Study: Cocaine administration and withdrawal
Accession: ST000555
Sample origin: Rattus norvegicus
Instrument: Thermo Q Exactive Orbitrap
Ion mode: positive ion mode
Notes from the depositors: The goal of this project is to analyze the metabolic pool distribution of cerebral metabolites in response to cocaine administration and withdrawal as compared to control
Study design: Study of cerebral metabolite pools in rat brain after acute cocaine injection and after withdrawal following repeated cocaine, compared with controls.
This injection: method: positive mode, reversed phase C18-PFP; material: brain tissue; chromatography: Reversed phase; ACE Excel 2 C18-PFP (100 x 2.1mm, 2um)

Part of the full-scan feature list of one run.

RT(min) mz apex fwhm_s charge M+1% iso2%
5.40 342.2 3.3e4 3 - - -
5.41 476.3 7.8e4 2 1 32 -
5.41 536.1 5.7e4 5 - - -
5.41 614.3 5.5e4 3 1 54 -
5.41 518.3 5.1e4 5 - - -
5.41 790.2 5.8e4 2 1 47 -
5.41 613.1 5.1e4 2 - - -
5.41 316.1 4.8e4 7 - - -
5.41 274.6 3.5e4 4 - - -
5.41 104.4 3.1e4 6 - - -
5.42 368.2 1.1e5 2 1 33 -
5.42 373.3 5.2e4 2 - - -
5.42 201.0 4.8e4 5 - - -
5.42 636.3 4.1e4 4 - - -
5.42 374.2 3.8e4 2 - - -
5.43 594.2 3.8e4 9 - - -
5.43 526.4 3.1e4 13 - - -
5.43 160.4 3.0e4 3 - - -
5.43 318.1 1.1e5 4 - - -
5.43 516.3 6.4e4 2 - - -
5.43 319.2 4.8e4 5 - - -
5.43 474.3 4.4e4 3 - - -
5.43 582.1 3.6e4 4 - - -
5.43 443.5 3.4e4 7 - - -
5.44 640.3 7.9e4 3 - - -
5.44 714.2 6.9e4 2 1 40 -
5.44 722.6 3.9e4 3 - - -
5.45 678.5 6.1e4 2 1 70 -
5.45 689.3 5.1e4 6 1 57 -
5.45 549.5 3.6e4 4 - - -
5.45 766.5 3.5e4 3 1 75 -
5.45 630.2 3.5e4 6 - - -
5.45 557.4 3.3e4 5 - - -
5.45 723.5 3.1e4 2 - - -
5.46 544.4 1.2e5 2 - - -
5.46 590.4 9.2e4 3 1 43 26
5.46 634.4 8.1e4 3 1 58 -
5.46 545.5 7.2e4 2 - - -
5.46 595.5 5.1e4 2 - - -
5.46 682.3 4.1e4 1 - - -
